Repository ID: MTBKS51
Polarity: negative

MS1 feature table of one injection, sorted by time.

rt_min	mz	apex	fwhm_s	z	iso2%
16.08	744.386	2.6e1	5	-	-
16.08	713.171	2.0e1	4	-	-
16.08	1027.510	1.7e1	5	-	-
16.08	861.599	8.1e0	4	-	-
16.08	219.843	5.3e1	13	-	-
16.08	991.696	1.4e1	4	-	-
16.09	424.380	6.1e1	6	-	-
16.09	697.493	5.6e1	10	-	-
16.09	845.605	5.5e1	11	-	-
16.09	783.382	1.8e1	6	-	-
16.09	707.499	1.6e1	9	-	-
16.09	469.319	1.2e1	9	-	-
16.10	699.498	3.5e1	4	-	-
16.10	425.367	2.5e1	5	-	-
16.10	184.866	1.8e1	7	-	-
16.10	847.329	1.5e1	3	-	-
16.11	263.168	6.9e1	3	-	-
16.11	164.835	4.5e1	15	-	-
16.11	479.334	3.2e1	5	-	-
16.11	135.897	1.5e1	4	-	-
16.12	465.336	6.7e1	11	-	-
16.12	669.503	5.8e1	13	1	-
16.12	810.358	5.4e1	3	-	-
16.13	904.684	4.4e1	9	-	-
16.13	495.324	3.6e1	8	-	-
16.13	153.871	2.7e1	5	-	-
16.13	325.183	2.1e1	6	-	-
16.14	199.849	6.6e1	17	-	-
16.14	1028.536	2.9e1	6	-	-
16.15	406.272	3.4e1	5	-	-
16.15	1049.785	2.2e1	4	-	-
16.15	132.868	1.9e1	5	-	-
16.16	293.181	3.0e1	5	-	-
16.16	1027.550	2.9e1	5	-	-
16.16	775.401	2.5e1	3	-	-
16.16	929.662	1.6e1	3	-	-
16.16	735.525	1.2e1	3	-	-
16.17	112.984	6.1e1	34	-	-
16.17	485.281	4.7e1	9	-	-
16.18	144.920	4.0e1	21	-	-
16.18	705.479	2.4e1	3	-	-
16.18	123.904	1.8e1	13	-	-
16.19	697.487	5.7e1	10	-	-
16.19	874.686	2.6e1	4	-	-
16.19	1134.834	2.5e1	7	-	-
16.19	125.871	2.0e1	4	-	-
16.19	888.692	6.2e1	20	-	-
16.19	610.177	1.1e1	5	-	-
16.19	833.597	1.1e1	7	-	-
16.20	113.924	2.9e1	9	-	-
16.20	437.345	2.8e1	5	-	-
16.20	222.841	1.3e1	4	-	-
16.20	767.426	1.1e1	5	-	-
16.21	846.605	4.3e1	7	-	-
16.21	494.098	3.4e1	5	-	-
16.21	848.337	2.4e1	3	-	-
16.21	114.937	1.8e1	13	-	-
16.21	817.579	1.8e1	4	-	-
16.22	199.801	6.6e1	7	-	-
16.22	409.267	2.9e1	5	-	-
16.22	715.485	2.3e1	3	-	-
16.22	218.819	1.9e1	3	-	-
16.22	926.253	1.5e1	7	-	-
16.22	629.434	1.4e1	5	-	-
16.22	707.461	1.3e1	7	-	-
16.23	136.891	6.5e1	21	-	-
16.23	780.378	2.3e1	6	-	-
16.23	135.891	2.1e1	10	-	-
16.24	467.314	7.1e1	4	-	-
16.24	406.271	3.9e1	6	-	-
16.24	783.409	3.1e1	6	-	-
16.24	234.816	2.9e1	3	-	-
16.24	543.439	2.6e1	5	-	-
16.24	714.173	1.3e1	6	-	-
16.24	219.842	5.4e1	9	-	-
16.24	199.851	5.1e1	9	-	-
16.24	772.395	5.1e1	18	-	-
16.24	844.339	4.8e1	7	-	-
16.24	874.671	2.8e1	7	-	-
16.24	452.325	2.7e1	5	-	-
16.24	143.865	2.1e1	7	-	-
16.24	766.415	1.8e1	5	-	-
16.24	118.901	1.2e1	5	-	-
16.24	957.584	1.1e1	4	-	-
16.25	775.397	4.0e1	8	-	-
16.25	847.344	2.7e1	4	-	-
16.25	216.854	1.5e1	5	-	-
16.26	846.356	5.3e1	7	-	-
16.26	1105.828	2.1e1	5	-	-
16.26	890.667	1.0e1	3	-	-
16.26	925.683	1.0e1	6	-	-
16.27	125.929	3.2e1	28	-	-
16.27	469.314	1.6e1	3	-	-
16.27	657.505	1.2e1	4	-	-
16.28	423.300	2.0e1	5	-	-
16.28	997.765	1.8e1	6	-	-
16.28	176.833	1.2e1	5	-	-
16.28	151.873	1.2e1	12	-	-
16.29	846.341	4.9e1	9	-	-
16.29	698.484	3.4e1	6	-	-
16.29	509.333	3.2e1	2	-	-
16.29	184.865	1.4e1	4	-	-
16.29	757.506	9.3e0	3	-	-
16.30	845.602	6.7e1	4	-	-
16.30	234.820	2.6e1	12	-	-
16.30	468.326	2.6e1	5	-	-
16.30	872.342	1.2e1	7	-	-
16.30	627.429	7.0e1	3	-	-
16.30	144.923	3.7e1	11	-	-
16.30	1029.533	2.1e1	7	-	-
16.31	496.348	4.0e1	3	-	-
16.31	698.496	3.9e1	7	-	-
16.31	774.395	3.1e1	6	-	-
16.31	848.349	2.5e1	6	-	-
16.31	845.332	2.3e1	4	-	-
16.31	776.407	2.2e1	4	-	-
16.32	453.337	7.1e1	7	-	-
16.32	812.374	4.1e1	5	-	-
16.32	454.333	2.5e1	4	-	-
16.32	847.627	2.4e1	3	-	-
16.32	954.600	1.9e1	7	-	-
16.32	201.801	1.9e1	4	-	-
16.32	178.837	1.6e1	4	-	-
16.33	466.342	2.5e1	4	-	-
16.33	153.867	2.4e1	16	-	-
16.34	164.836	4.6e1	23	-	-
16.34	916.671	3.6e1	3	-	-
16.34	543.427	2.6e1	5	-	-
16.34	125.901	1.3e1	4	-	-
16.35	930.685	2.1e1	5	-	-
16.35	904.673	4.1e1	7	-	-
16.35	1028.526	3.2e1	6	-	-
16.35	701.523	2.2e1	2	-	-
16.35	1030.539	1.6e1	4	-	-
16.36	451.326	7.4e1	18	-	-
16.36	811.374	5.6e1	6	-	-
16.36	1063.794	5.5e1	3	-	-
16.36	1026.539	4.0e1	15	-	-
16.36	141.872	1.7e1	7	-	-
16.37	697.497	6.2e1	4	-	-
16.38	141.867	2.4e1	9	-	-
16.38	592.173	1.4e1	5	-	-
16.39	485.291	4.7e1	10	-	-
16.39	482.327	4.2e1	4	-	-
16.39	741.462	2.3e1	4	-	-
16.39	1077.791	1.9e1	5	-	-
16.40	575.428	5.3e1	8	-	-
16.40	916.684	4.1e1	3	-	-
16.40	905.710	1.3e1	5	-	-
16.41	406.269	3.9e1	6	-	-
16.41	1134.865	2.9e1	5	-	-
16.41	701.496	2.0e1	6	-	-
16.41	101.930	3.7e1	9	-	-
16.41	118.899	1.5e1	7	-	-
16.41	939.702	1.4e1	3	-	-
16.42	845.614	6.1e1	13	-	-
16.42	846.604	4.3e1	6	-	-
16.42	466.331	2.8e1	4	-	-
16.42	492.105	2.7e1	9	-	-
16.42	895.690	1.7e1	4	-	-
16.43	1027.535	3.2e1	8	-	-
16.43	620.181	2.7e1	4	-	-
16.44	424.331	5.3e1	4	-	-
16.44	153.870	2.8e1	4	-	-
16.44	325.184	2.7e1	5	-	-
16.44	713.172	2.1e1	5	-	-
16.45	681.503	3.0e1	5	-	-
16.46	808.379	7.2e1	10	-	-
16.46	485.281	5.3e1	7	-	-
16.46	1064.796	4.6e1	8	-	-
16.46	468.326	2.7e1	5	-	-
16.46	794.400	1.5e1	5	-	-
16.46	223.834	1.2e1	3	-	-
16.46	219.847	6.0e1	5	-	-
16.46	874.667	5.6e1	15	-	-
16.46	899.677	2.6e1	5	-	-
16.46	201.853	2.0e1	7	-	-
16.46	595.241	1.8e1	4	-	-
16.46	709.521	1.4e1	6	-	-
16.47	136.892	5.3e1	7	-	-
16.47	576.425	2.1e1	5	-	-
16.47	125.875	1.3e1	3	-	-
16.48	199.805	7.4e1	12	-	-
16.48	132.869	3.6e1	16	-	-
16.48	805.632	2.4e1	6	-	-
16.48	125.900	1.7e1	4	-	-
16.48	1118.816	1.6e1	8	-	-
16.49	929.670	4.2e1	3	-	-
16.49	1022.751	1.6e1	4	-	-
16.50	1121.871	1.8e1	4	-	-
16.50	608.186	1.3e1	4	-	-
16.51	1065.811	3.2e1	4	-	-
16.51	641.460	3.0e1	11	1	-
16.51	293.178	2.7e1	19	-	-
16.51	123.902	2.3e1	13	-	-
16.51	135.897	1.8e1	9	-	-
16.51	698.501	4.5e1	6	-	-
16.51	1117.806	2.0e1	6	-	-
16.51	919.669	1.9e1	5	-	-
16.51	622.196	1.5e1	4	-	-
16.52	114.930	1.6e1	4	-	-
16.53	873.668	7.2e1	25	1	-
16.53	772.410	2.8e1	6	-	-
16.53	667.493	2.0e1	2	-	-
16.53	1078.766	1.9e1	4	-	-
16.54	614.457	5.8e1	5	-	-
16.54	655.514	4.7e1	4	-	-
16.54	930.681	3.3e1	5	-	-
16.54	656.502	2.8e1	6	-	-
16.54	234.823	2.8e1	7	-	-
16.54	153.872	2.1e1	7	-	-
16.54	1023.767	1.2e1	4	-	-
16.55	845.610	4.5e1	9	-	-
16.56	888.677	4.6e1	3	-	-
16.56	918.667	2.9e1	5	-	-
16.56	831.627	2.9e1	5	-	-
16.56	492.113	2.7e1	5	-	-
16.56	125.929	1.8e1	4	-	-
16.57	1107.843	1.9e1	3	-	-
16.57	932.665	1.7e1	5	-	-
16.57	264.163	1.4e1	4	-	-
16.57	925.228	2.8e1	8	-	-
16.57	1028.547	2.5e1	6	-	-
16.57	847.612	2.0e1	5	-	-
16.57	653.485	1.5e1	6	-	-
16.58	485.289	4.6e1	9	-	-
16.58	576.186	4.3e1	4	-	-
16.58	578.190	3.6e1	3	-	-
16.58	437.340	3.4e1	8	-	-
16.58	614.163	2.8e1	4	-	-
16.59	101.932	3.4e1	7	-	-
16.59	719.539	2.5e1	4	-	-
16.59	933.685	2.2e1	7	-	-
16.59	1006.725	1.9e1	4	-	-
16.59	125.901	1.7e1	3	-	-
16.59	486.280	1.4e1	7	-	-
16.60	1134.827	7.0e1	10	1	-
16.60	136.888	5.8e1	6	-	-
16.60	1120.831	3.4e1	5	1	-
16.60	686.505	3.4e1	5	-	-
16.60	1179.796	1.8e1	3	-	-
16.60	1045.794	1.3e1	5	-	-
16.61	406.270	4.4e1	9	-	-
16.61	577.446	1.9e1	4	-	-
16.62	1105.847	2.7e1	5	-	-
16.62	861.581	2.5e1	4	-	-
16.62	938.737	1.9e1	4	-	-
16.62	1147.811	1.8e1	2	-	-
16.62	831.630	2.2e1	4	-	-
16.62	525.355	1.9e1	5	-	-
16.62	867.619	1.9e1	4	-	-
16.62	555.432	1.3e1	3	-	-
16.64	466.341	3.4e1	5	-	-
16.64	575.431	2.7e1	3	-	-
16.65	712.493	4.7e1	3	-	-
16.65	1106.819	3.2e1	6	-	-
16.65	125.927	1.6e1	10	-	-
16.65	114.934	1.5e1	4	-	-
16.66	929.677	5.0e1	12	1	-
16.66	917.665	4.7e1	10	-	-
16.66	219.843	3.4e1	4	-	-
16.66	482.339	2.2e1	10	-	-
16.66	808.373	2.1e1	2	-	-
16.66	944.691	1.9e1	6	-	-
16.67	199.803	6.6e1	20	-	-
16.67	1049.790	5.8e1	9	-	-
16.67	1065.783	4.3e1	3	-	-
16.67	714.485	4.3e1	4	-	-
16.67	773.557	4.1e1	7	-	-
16.67	686.499	3.0e1	3	-	-
16.67	700.492	2.6e1	5	-	-
16.67	1140.814	2.3e1	5	-	-
16.67	925.204	2.3e1	7	-	-
16.67	1118.813	2.1e1	5	-	-
16.67	927.696	2.0e1	7	-	-
16.67	1147.827	2.0e1	4	-	-
16.67	153.869	1.9e1	6	-	-
16.68	885.670	3.6e1	3	-	-
16.68	1105.829	3.6e1	7	-	-
16.68	919.689	2.4e1	5	-	-
16.68	1022.743	1.6e1	8	-	-
16.68	845.630	3.8e1	4	-	-
16.68	199.848	3.1e1	3	-	-
16.68	135.894	2.4e1	4	-	-
16.69	1051.788	3.6e1	4	-	-
16.69	101.928	3.6e1	12	-	-
16.69	1122.823	2.8e1	3	-	-
16.69	846.615	2.5e1	6	-	-
16.69	895.683	2.2e1	3	-	-
16.69	564.438	1.9e1	6	-	-
16.69	1075.766	1.7e1	3	-	-
16.69	844.655	1.4e1	4	-	-
16.69	1148.834	1.4e1	6	-	-
16.70	916.679	6.8e1	6	-	-
16.70	563.449	5.1e1	8	-	-
16.70	847.591	2.4e1	4	-	-
16.71	453.322	5.1e1	4	-	-
16.71	1065.805	4.9e1	3	-	-
16.71	933.692	2.2e1	6	-	-
16.72	1107.842	2.6e1	6	-	-
16.72	983.733	1.7e1	5	-	-
16.72	718.528	1.3e1	4	-	-
16.73	1120.836	4.2e1	3	-	-
16.73	406.266	3.5e1	4	-	-
16.73	686.505	3.4e1	4	-	-
16.73	466.330	3.4e1	4	-	-
16.73	925.671	2.8e1	5	-	-
16.73	713.170	2.4e1	18	-	-
16.73	955.730	1.8e1	7	-	-
16.73	1049.771	6.6e1	5	1	-
16.73	496.313	4.1e1	11	-	-
16.73	874.663	3.9e1	14	-	-
16.73	132.864	2.8e1	5	-	-
16.73	687.526	2.5e1	4	-	-
16.73	992.717	2.3e1	7	-	-
16.73	978.685	1.7e1	3	-	-
16.73	1178.817	1.5e1	4	-	-
16.73	492.107	1.3e1	5	-	-
16.74	423.327	4.7e1	6	-	-
16.74	656.508	3.0e1	5	-	-
16.74	997.764	2.5e1	7	-	-
16.74	642.445	1.7e1	7	-	-
16.74	994.737	1.7e1	4	-	-
16.74	995.714	1.5e1	6	-	-
16.75	711.496	5.4e1	5	-	-
16.75	700.510	3.7e1	5	-	-
16.75	959.705	1.7e1	5	-	-
16.75	1093.821	1.5e1	4	-	-
16.76	919.670	4.0e1	8	-	-
16.76	816.615	3.3e1	7	-	-
16.76	808.373	1.9e1	5	-	-
16.76	877.646	1.4e1	3	-	-
16.76	1163.809	1.3e1	5	-	-
16.77	468.331	4.3e1	7	-	-
16.77	164.835	2.7e1	15	-	-
16.77	1150.847	2.1e1	5	-	-
16.77	1011.731	1.5e1	4	-	-
16.78	113.923	4.4e1	12	-	-
16.78	681.506	4.0e1	8	-	-
16.78	712.496	3.4e1	5	-	-
16.78	914.571	3.3e1	6	-	-
16.79	466.345	3.7e1	2	-	-
16.79	817.581	3.5e1	6	-	-
16.79	917.676	6.9e1	7	-	-
16.79	437.340	5.4e1	7	-	-
16.79	672.495	4.6e1	9	-	-
16.79	930.686	4.3e1	6	-	-
16.79	523.343	3.9e1	10	-	-
16.79	1078.764	3.0e1	5	-	-
16.79	860.652	1.8e1	4	-	-
16.79	861.558	1.4e1	4	-	-
16.79	1101.778	1.2e1	4	-	-
16.80	872.655	3.6e1	9	-	-
16.80	1139.802	3.0e1	4	-	-
16.80	575.419	1.7e1	7	-	-
16.80	1240.871	1.3e1	4	1	-
16.81	1046.775	1.4e1	5	-	-
16.81	1437.989	1.4e1	4	-	-
16.82	1051.801	3.9e1	4	-	-
16.82	805.614	3.7e1	7	-	-
16.82	1007.739	2.8e1	4	-	-
16.82	1179.845	2.1e1	8	-	-
16.83	693.517	4.7e1	5	-	-
16.83	423.317	2.7e1	2	-	-
16.83	920.689	2.4e1	6	-	-
16.84	1119.825	6.5e1	7	-	-
16.84	117.921	5.1e1	5	-	-
16.84	885.668	4.7e1	10	-	-
16.84	509.331	4.4e1	5	-	-
16.84	805.601	3.8e1	7	-	-
16.84	1104.781	2.2e1	5	-	-
16.84	494.093	1.8e1	6	-	-
16.84	1013.767	1.4e1	7	-	-
16.84	888.672	6.6e1	12	-	-
16.84	1065.790	6.5e1	11	-	-
16.84	700.514	4.6e1	5	-	-
16.84	1149.817	4.0e1	5	-	-
16.84	113.926	3.8e1	38	-	-
16.84	939.682	2.5e1	7	-	-
16.84	1123.824	1.8e1	6	-	-
16.85	916.677	7.4e1	5	-	-
16.85	871.655	5.5e1	16	-	-
16.85	466.336	5.0e1	7	-	-
16.85	700.498	4.6e1	4	-	-
16.85	803.575	3.7e1	6	-	-
16.85	799.572	3.0e1	4	-	-
16.85	925.212	2.6e1	10	-	-
16.85	1177.802	2.0e1	4	-	-
16.85	1183.808	1.8e1	5	-	-
16.85	1086.773	1.2e1	3	-	-
16.86	1120.830	5.7e1	5	1	-
16.86	1136.831	5.5e1	10	-	-
16.86	845.619	4.5e1	6	-	-
16.86	712.516	4.0e1	5	-	-
16.86	931.651	3.8e1	6	-	-
16.86	795.597	3.5e1	7	1	-
16.87	485.285	5.0e1	8	-	-
16.87	924.698	2.9e1	6	-	-
16.87	1147.845	2.7e1	5	1	-
16.87	955.737	2.5e1	3	-	-
